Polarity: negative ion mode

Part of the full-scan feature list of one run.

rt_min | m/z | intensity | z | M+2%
0.06 | 183.017 | 1.2e1 | - | -
0.06 | 270.869 | 8.1e0 | - | -
0.07 | 352.858 | 6.1e0 | - | -
0.09 | 146.940 | 1.6e1 | - | -
0.11 | 164.898 | 7.1e0 | - | -
0.13 | 158.899 | 7.9e0 | - | -
0.14 | 469.768 | 6.1e0 | - | -
0.14 | 218.874 | 1.0e1 | - | -
0.15 | 206.978 | 2.3e1 | - | -
0.16 | 134.988 | 1.4e1 | - | -
0.17 | 190.928 | 2.0e1 | - | -
0.19 | 262.856 | 1.1e1 | - | -
0.19 | 162.898 | 1.2e1 | - | -
0.21 | 183.017 | 1.8e1 | - | -
0.21 | 103.922 | 1.0e1 | - | -
0.21 | 145.943 | 7.1e0 | - | -
0.21 | 115.926 | 6.1e0 | - | -
0.23 | 134.992 | 1.2e1 | - | -
0.23 | 118.992 | 8.1e0 | - | -
0.24 | 229.018 | 6.1e0 | - | -
0.26 | 178.978 | 1.2e1 | - | -
0.26 | 101.943 | 7.1e0 | - | -
0.26 | 171.880 | 6.1e0 | - | -
0.27 | 159.895 | 7.1e0 | - | -
0.29 | 105.942 | 6.6e0 | - | -
0.30 | 217.871 | 9.7e0 | - | -
0.31 | 103.921 | 1.3e1 | - | -
0.31 | 180.899 | 8.9e0 | - | -
0.33 | 180.908 | 8.1e0 | - | -
0.34 | 180.968 | 8.1e0 | - | -
0.34 | 190.875 | 6.1e0 | - | -
0.36 | 218.870 | 1.4e1 | - | -
0.36 | 134.992 | 1.5e1 | - | -
0.36 | 262.866 | 1.0e1 | - | -
0.36 | 145.888 | 5.5e0 | - | -
0.36 | 117.933 | 5.1e0 | - | -
0.37 | 136.913 | 7.4e0 | - | -
0.38 | 162.899 | 1.1e1 | - | -
0.41 | 118.995 | 1.1e1 | - | -
0.41 | 190.928 | 2.5e1 | - | -
0.43 | 164.896 | 7.1e0 | - | -
0.43 | 229.023 | 6.0e0 | - | -
0.44 | 116.930 | 2.0e1 | - | -
0.45 | 146.939 | 1.6e1 | - | -
0.46 | 173.875 | 1.5e1 | - | -
0.47 | 145.936 | 1.1e1 | - | -
0.48 | 164.898 | 8.1e0 | - | -
0.48 | 158.895 | 5.6e0 | - | -
0.50 | 162.892 | 9.1e0 | - | -
0.53 | 103.922 | 1.3e1 | - | -
0.53 | 352.856 | 8.1e0 | - | -
0.54 | 102.953 | 2.4e1 | - | -
0.57 | 116.933 | 1.7e1 | - | -
0.57 | 105.937 | 5.9e0 | - | -
0.60 | 134.992 | 1.6e1 | - | -
0.64 | 183.014 | 1.9e1 | - | -
0.64 | 161.897 | 9.1e0 | - | -
0.66 | 116.930 | 1.8e1 | - | -
0.66 | 162.895 | 1.2e1 | - | -
0.67 | 162.986 | 2.8e1 | - | -
0.67 | 178.982 | 1.6e1 | - | -
0.71 | 146.964 | 5.8e1 | - | -
0.71 | 428.921 | 5.2e1 | - | -
0.71 | 276.956 | 4.4e1 | - | -
0.71 | 734.849 | 4.4e1 | - | -
0.71 | 650.841 | 3.9e1 | - | -
0.71 | 663.826 | 2.8e1 | - | -
0.72 | 115.992 | 6.7e1 | - | -
0.72 | 862.832 | 6.7e1 | - | -
0.72 | 890.798 | 6.2e1 | - | -
0.72 | 228.971 | 5.7e1 | - | -
0.72 | 976.810 | 4.9e1 | - | -
0.72 | 442.898 | 3.1e1 | - | -
0.72 | 1103.771 | 3.1e1 | - | -
0.73 | 859.852 | 7.2e1 | - | -
0.73 | 116.990 | 7.2e1 | - | -
0.73 | 244.963 | 6.8e1 | - | -
0.73 | 548.849 | 6.0e1 | - | -
0.73 | 1006.776 | 4.3e1 | - | -
0.73 | 137.013 | 3.6e1 | - | -
0.73 | 102.991 | 3.0e1 | - | -
0.85 | 671.698 | 7.2e1 | - | -
0.87 | 107.996 | 6.5e1 | - | -
0.87 | 469.780 | 5.8e1 | - | -
0.87 | 102.058 | 4.2e1 | - | -
0.87 | 124.985 | 3.4e1 | - | -
0.88 | 129.024 | 1.9e1 | - | -
0.89 | 352.097 | 3.7e1 | - | -
0.89 | 154.001 | 3.1e1 | - | -
0.90 | 478.148 | 6.2e1 | - | -
0.90 | 135.033 | 4.4e1 | - | -
0.90 | 394.956 | 4.1e1 | - | -
0.90 | 570.889 | 1.6e1 | - | -
0.91 | 165.911 | 1.9e1 | - | -
0.92 | 360.721 | 5.5e1 | - | -
0.92 | 362.719 | 4.5e1 | - | -
0.93 | 549.057 | 4.8e1 | - | -
0.94 | 1053.048 | 5.8e1 | - | -
0.95 | 831.077 | 7.2e1 | - | -
0.95 | 741.147 | 6.5e1 | - | -
0.96 | 176.032 | 4.8e1 | - | -
0.96 | 161.048 | 3.5e1 | - | -
0.96 | 323.037 | 6.9e1 | - | -
0.96 | 1051.006 | 6.5e1 | - | -
0.96 | 491.991 | 5.8e1 | - | -
0.96 | 310.955 | 3.1e1 | - | -
0.97 | 954.044 | 6.1e1 | - | -
0.98 | 1047.976 | 5.3e1 | - | -
0.99 | 645.998 | 2.3e1 | - | -
1.00 | 612.953 | 6.7e1 | - | -
1.00 | 333.062 | 4.1e1 | - | -
1.00 | 1087.970 | 3.9e1 | - | -
1.00 | 614.962 | 2.8e1 | - | -
1.00 | 861.807 | 2.0e1 | - | -
1.01 | 603.008 | 7.2e1 | - | -
1.01 | 748.879 | 3.5e1 | - | -
1.01 | 346.833 | 2.3e1 | - | -
1.01 | 107.996 | 1.7e1 | - | -
1.01 | 722.860 | 4.1e1 | - | -
1.01 | 234.886 | 2.8e1 | - | -
1.01 | 724.849 | 1.6e1 | - | -
1.02 | 368.820 | 4.6e1 | - | -
1.02 | 745.858 | 4.5e1 | - | -
1.02 | 112.989 | 2.2e1 | - | -
1.03 | 337.077 | 3.8e1 | - | -
1.03 | 173.016 | 3.0e1 | - | -
1.03 | 134.021 | 2.1e1 | - | -
1.03 | 542.698 | 1.6e1 | - | -
1.04 | 567.062 | 3.6e1 | - | -
1.04 | 589.943 | 2.6e1 | - | -
1.04 | 129.023 | 2.2e1 | - | -
1.04 | 160.847 | 1.6e1 | - | -
1.04 | 101.027 | 1.5e1 | - | -
1.05 | 143.001 | 6.3e1 | - | -
1.05 | 383.770 | 2.9e1 | - | -
1.05 | 703.958 | 2.6e1 | - | -
1.06 | 173.011 | 3.9e1 | - | -
1.06 | 441.071 | 1.7e1 | - | -
1.06 | 422.734 | 1.4e1 | - | -
1.06 | 716.961 | 1.3e1 | - | -
1.06 | 111.015 | 1.2e1 | - | -
1.07 | 491.995 | 4.6e1 | - | -
1.07 | 620.023 | 2.8e1 | - | -
1.07 | 189.006 | 1.9e1 | - | -
1.07 | 168.892 | 1.8e1 | - | -
1.07 | 845.814 | 1.6e1 | - | -
1.07 | 224.882 | 1.2e1 | - | -
1.08 | 286.810 | 3.8e1 | - | -
1.08 | 492.997 | 3.1e1 | - | -
1.09 | 325.911 | 2.6e1 | - | -
1.09 | 549.061 | 1.6e1 | - | -
1.11 | 323.895 | 3.3e1 | - | -
1.11 | 167.024 | 2.3e1 | - | -
1.11 | 645.962 | 2.3e1 | - | -
1.11 | 620.008 | 1.9e1 | - | -
1.11 | 152.902 | 1.9e1 | - | -
1.12 | 608.016 | 2.6e1 | - | -
1.12 | 601.127 | 4.1e1 | - | -
1.12 | 397.884 | 1.0e1 | - | -
1.13 | 372.054 | 4.5e1 | - | -
1.14 | 362.862 | 9.1e0 | - | -
1.15 | 572.969 | 2.9e1 | - | -
1.15 | 322.869 | 2.1e1 | - | -
1.15 | 390.052 | 2.0e1 | - | -
1.15 | 620.022 | 1.4e1 | - | -
1.15 | 134.019 | 9.1e0 | - | -
1.16 | 593.995 | 1.2e1 | - | -
1.16 | 103.922 | 1.0e1 | - | -
1.17 | 503.159 | 4.9e1 | - | -
1.17 | 916.994 | 9.5e0 | - | -
1.17 | 611.916 | 9.1e0 | - | -
1.18 | 323.034 | 2.0e1 | - | -
1.18 | 781.253 | 1.3e1 | - | -
1.18 | 459.977 | 9.1e0 | - | -
1.18 | 479.965 | 3.1e1 | - | -
1.18 | 592.882 | 2.3e1 | - | -
1.19 | 402.956 | 2.3e1 | - | -
1.19 | 593.898 | 2.0e1 | - | -
1.19 | 346.044 | 1.8e1 | - | -
1.19 | 577.930 | 1.8e1 | - | -
1.20 | 254.081 | 5.0e1 | - | -
1.20 | 781.084 | 4.4e1 | - | -
1.20 | 573.964 | 3.9e1 | - | -
1.20 | 112.990 | 2.4e1 | - | -
1.20 | 338.068 | 2.3e1 | - | -
1.20 | 189.010 | 2.1e1 | - | -
1.20 | 152.896 | 1.7e1 | - | -
1.20 | 819.057 | 1.4e1 | - | -
1.20 | 716.926 | 8.7e0 | - | -
1.21 | 442.008 | 3.3e1 | - | -
1.21 | 143.050 | 2.8e1 | - | -
1.21 | 179.053 | 2.4e1 | - | -
1.21 | 111.009 | 1.4e1 | - | -
1.21 | 116.008 | 1.0e1 | - | -
1.21 | 167.024 | 8.1e0 | - | -
1.21 | 135.028 | 7.1e0 | - | -
1.22 | 456.961 | 2.8e1 | - | -
1.22 | 650.038 | 2.0e1 | - | -
1.22 | 146.048 | 1.1e1 | - | -
1.23 | 417.954 | 3.7e1 | - | -
